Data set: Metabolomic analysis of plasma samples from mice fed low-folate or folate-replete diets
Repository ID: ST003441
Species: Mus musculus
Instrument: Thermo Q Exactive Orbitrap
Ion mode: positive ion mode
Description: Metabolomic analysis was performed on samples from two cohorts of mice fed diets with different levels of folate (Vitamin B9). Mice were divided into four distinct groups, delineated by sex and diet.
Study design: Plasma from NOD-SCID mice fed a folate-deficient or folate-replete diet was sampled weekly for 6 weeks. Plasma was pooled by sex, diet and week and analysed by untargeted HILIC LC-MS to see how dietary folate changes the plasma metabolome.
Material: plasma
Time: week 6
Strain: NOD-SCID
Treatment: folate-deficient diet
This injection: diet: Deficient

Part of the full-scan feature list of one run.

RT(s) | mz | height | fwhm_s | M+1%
557 | 130.054 | 1.5e6 | 16 | -
558 | 73.065 | 5.7e6 | 373 | -
558 | 185.032 | 1.4e6 | 9 | -
559 | 130.050 | 3.1e8 | 15 | 0
559 | 147.076 | 2.8e8 | 9 | 0
559 | 131.053 | 1.8e7 | 15 | 3
559 | 148.080 | 1.6e7 | 15 | 12
559 | 101.071 | 8.4e6 | 6 | 5
560 | 84.044 | 2.4e7 | 14 | 5
560 | 148.073 | 2.2e6 | 14 | -
560 | 311.123 | 1.9e6 | 13 | -
560 | 762.243 | 1.4e6 | 15 | 39
562 | 147.081 | 1.6e6 | 15 | -
563 | 171.076 | 5.0e6 | 16 | 9
564 | 147.072 | 2.0e6 | 7 | -
564 | 190.119 | 1.4e6 | 13 | -
567 | 126.022 | 3.8e7 | 14 | 3
569 | 773.075 | 1.4e6 | 10 | 19
571 | 133.061 | 6.8e6 | 12 | 6
571 | 176.103 | 1.4e6 | 13 | -
573 | 365.105 | 2.6e6 | 23 | 19
574 | 155.043 | 2.0e6 | 12 | -
576 | 204.134 | 1.4e6 | 21 | -
577 | 144.982 | 4.5e6 | 54 | -
579 | 227.114 | 2.2e6 | 13 | 9
583 | 219.097 | 9.6e6 | 11 | 9
583 | 234.077 | 7.3e6 | 20 | 8
583 | 203.053 | 2.1e6 | 16 | -
586 | 250.051 | 1.8e6 | 18 | -
586 | 399.144 | 1.4e6 | 13 | 18
587 | 110.057 | 1.8e6 | 11 | -
589 | 106.050 | 1.1e7 | 11 | 4
589 | 118.061 | 6.0e6 | 8 | -
589 | 175.071 | 3.9e6 | 9 | -
594 | 89.060 | 7.2e6 | 244 | -
594 | 148.060 | 7.1e6 | 11 | 6
594 | 154.074 | 7.1e6 | 12 | -
594 | 113.071 | 6.8e6 | 6 | 6
594 | 117.091 | 3.8e6 | 299 | -
594 | 214.059 | 3.5e6 | 15 | 8
594 | 136.064 | 2.9e6 | 11 | -
596 | 159.076 | 1.4e8 | 13 | 7
596 | 176.103 | 1.1e8 | 9 | 7
596 | 198.085 | 3.3e7 | 14 | 7
596 | 184.073 | 5.3e6 | 21 | 7
596 | 373.180 | 1.7e6 | 9 | -
596 | 70.065 | 1.5e6 | 13 | -
597 | 115.087 | 1.9e6 | 13 | -
597 | 114.055 | 1.5e6 | 14 | -
598 | 249.108 | 1.7e6 | 12 | -
599 | 116.071 | 2.3e6 | 18 | -
599 | 220.067 | 1.4e6 | 13 | -
600 | 114.091 | 3.1e6 | 11 | -
603 | 135.102 | 5.6e7 | 54 | -
605 | 162.076 | 1.4e7 | 9 | 6
605 | 144.066 | 7.5e6 | 9 | 6
607 | 139.055 | 2.3e6 | 9 | -
611 | 104.107 | 1.8e7 | 5 | -
616 | 135.102 | 5.3e7 | 53 | -
616 | 286.151 | 3.2e6 | 12 | 13
618 | 104.107 | 1.1e8 | 5 | 0
619 | 276.119 | 2.4e7 | 12 | 11
619 | 144.982 | 4.7e6 | 92 | -
619 | 298.101 | 3.7e6 | 9 | 12
620 | 146.980 | 2.0e6 | 142 | -
621 | 104.107 | 1.1e8 | 8 | 5
621 | 205.082 | 3.8e6 | 9 | 9
621 | 114.091 | 3.1e6 | 198 | -
621 | 212.043 | 2.1e6 | 11 | -
623 | 305.145 | 3.4e6 | 11 | 13
626 | 234.077 | 6.3e6 | 40 | -
630 | 250.051 | 1.6e6 | 40 | -
637 | 262.140 | 2.0e6 | 12 | 13
638 | 235.092 | 4.3e6 | 11 | 8
638 | 263.013 | 2.2e6 | 12 | -
639 | 241.031 | 6.2e6 | 13 | 6
639 | 245.038 | 2.0e6 | 14 | -
644 | 276.155 | 8.4e6 | 9 | 12
646 | 262.103 | 2.4e6 | 7 | -
669 | 135.102 | 4.9e7 | 27 | -
672 | 337.171 | 2.5e6 | 12 | -
680 | 254.161 | 8.0e6 | 26 | 13
689 | 203.150 | 7.4e6 | 17 | 9
693 | 427.094 | 6.7e6 | 11 | 16
699 | 304.161 | 8.6e6 | 11 | 12
699 | 370.073 | 3.0e6 | 11 | 13
702 | 276.155 | 6.0e6 | 11 | 13
712 | 135.102 | 4.7e7 | 23 | -
723 | 147.113 | 1.5e6 | 18 | -
724 | 619.165 | 1.6e6 | 12 | 19
725 | 613.157 | 1.5e6 | 13 | 24
726 | 234.077 | 2.4e6 | 65 | -
735 | 189.160 | 2.6e6 | 17 | 11
738 | 135.101 | 4.7e7 | 26 | -
745 | 135.101 | 4.5e7 | 10 | -
745 | 210.061 | 1.3e6 | 7 | -
750 | 215.016 | 8.5e6 | 8 | 7
750 | 133.097 | 7.9e6 | 5 | -
750 | 160.076 | 2.3e6 | 31 | 10
754 | 191.139 | 1.1e7 | 12 | 9
757 | 133.097 | 1.2e7 | 13 | 6
757 | 116.071 | 1.0e7 | 19 | 6
758 | 115.087 | 2.5e6 | 18 | 7
759 | 135.101 | 4.6e7 | 13 | -
763 | 137.071 | 2.7e6 | 19 | 7
772 | 135.102 | 4.8e7 | 40 | -
772 | 161.128 | 4.7e6 | 10 | -
776 | 234.077 | 2.1e6 | 50 | -
792 | 136.105 | 3.0e6 | 5 | -
803 | 130.086 | 7.0e6 | 6 | 12
811 | 169.095 | 2.6e6 | 28 | -
815 | 147.113 | 4.2e7 | 11 | 7
815 | 130.086 | 3.4e7 | 11 | 0
816 | 131.090 | 2.4e6 | 22 | 3
817 | 84.081 | 3.9e6 | 19 | 5
818 | 155.127 | 3.3e6 | 22 | -
818 | 137.103 | 2.4e6 | 17 | -
818 | 129.102 | 1.5e6 | 13 | -
821 | 148.116 | 3.0e6 | 16 | 2
823 | 89.060 | 5.6e6 | 16 | -
823 | 191.077 | 1.5e6 | 31 | -
826 | 137.104 | 1.8e6 | 5 | -
834 | 135.102 | 4.6e7 | 33 | 7
834 | 89.060 | 6.1e6 | 10 | -
834 | 117.091 | 3.3e6 | 26 | -
839 | 135.102 | 4.1e7 | 6 | -
839 | 89.060 | 5.7e6 | 6 | -
840 | 73.065 | 4.3e6 | 8 | -
841 | 175.119 | 7.3e7 | 7 | -
844 | 136.105 | 2.8e6 | 6 | -
846 | 158.092 | 1.6e6 | 22 | 6
847 | 175.119 | 9.3e7 | 16 | 7
847 | 135.102 | 4.3e7 | 7 | -
847 | 89.060 | 6.0e6 | 7 | -
847 | 197.101 | 1.8e6 | 20 | -
848 | 185.127 | 1.6e7 | 22 | -
852 | 135.102 | 4.5e7 | 46 | -
852 | 89.060 | 6.1e6 | 18 | -
898 | 89.060 | 6.4e6 | 31 | -
900 | 114.091 | 2.7e6 | 342 | -
914 | 136.105 | 3.5e6 | 27 | -
923 | 136.105 | 2.7e6 | 5 | -
955 | 171.113 | 1.4e6 | 194 | -
973 | 135.102 | 5.0e7 | 93 | 7
973 | 89.060 | 7.0e6 | 64 | -
991 | 144.982 | 1.4e6 | 152 | -
998 | 213.098 | 2.8e6 | 153 | -
1000 | 89.060 | 7.2e6 | 37 | -
1000 | 117.091 | 3.7e6 | 164 | -
1034 | 212.095 | 3.7e7 | 157 | -
1034 | 73.065 | 5.7e6 | 226 | -
1034 | 136.105 | 4.0e6 | 51 | -
1034 | 214.091 | 1.7e6 | 153 | -
1038 | 89.060 | 7.8e6 | 58 | -
1038 | 117.091 | 3.8e6 | 47 | -
1039 | 136.105 | 3.4e6 | 5 | -
1039 | 128.953 | 2.4e6 | 46 | -
1047 | 128.953 | 2.9e6 | 8 | -
1047 | 250.051 | 2.0e6 | 107 | -
1059 | 234.077 | 6.6e6 | 166 | -
1068 | 130.958 | 1.7e6 | 6 | -
1070 | 128.948 | 2.9e6 | 7 | -
1070 | 128.960 | 2.2e6 | 14 | -
1070 | 128.991 | 1.4e6 | 7 | -
1072 | 128.949 | 2.7e6 | 16 | -
1072 | 676.809 | 2.7e6 | 15 | -
1073 | 380.874 | 3.1e7 | 16 | -
1073 | 318.900 | 9.0e6 | 18 | 5
1073 | 208.938 | 7.5e6 | 18 | -
1073 | 314.902 | 6.9e6 | 16 | -
1073 | 296.918 | 4.2e6 | 20 | 5
1073 | 358.892 | 4.1e6 | 17 | -
1073 | 486.864 | 3.9e6 | 15 | -
1073 | 420.867 | 3.4e6 | 16 | -
1073 | 464.882 | 3.3e6 | 17 | 6
1073 | 636.791 | 3.2e6 | 15 | -
1073 | 698.791 | 2.2e6 | 15 | -
1073 | 764.736 | 2.1e6 | 16 | -
1073 | 171.099 | 1.9e6 | 23 | -
1073 | 720.774 | 1.5e6 | 15 | -
1073 | 212.936 | 1.5e6 | 18 | -
1073 | 822.792 | 1.5e6 | 14 | -
1073 | 716.828 | 1.5e6 | 14 | -
1073 | 541.820 | 1.5e6 | 13 | -
1075 | 128.953 | 4.0e8 | 22 | 1
1075 | 274.910 | 9.4e7 | 18 | 2
1075 | 234.918 | 9.3e7 | 18 | 2
1075 | 340.882 | 4.8e7 | 16 | -
1075 | 157.084 | 2.9e7 | 21 | -
1075 | 446.846 | 2.2e7 | 16 | -
1075 | 486.838 | 1.4e7 | 15 | 4
1075 | 552.811 | 1.3e7 | 15 | 7
1075 | 424.864 | 8.4e6 | 16 | 6
1075 | 592.802 | 5.3e6 | 16 | -
1075 | 570.846 | 3.9e6 | 14 | 7
1075 | 614.809 | 3.6e6 | 14 | 10
1075 | 354.895 | 2.7e6 | 15 | -
1075 | 698.764 | 1.9e6 | 15 | -
1075 | 548.865 | 1.8e6 | 15 | -
1075 | 605.792 | 1.4e6 | 14 | -
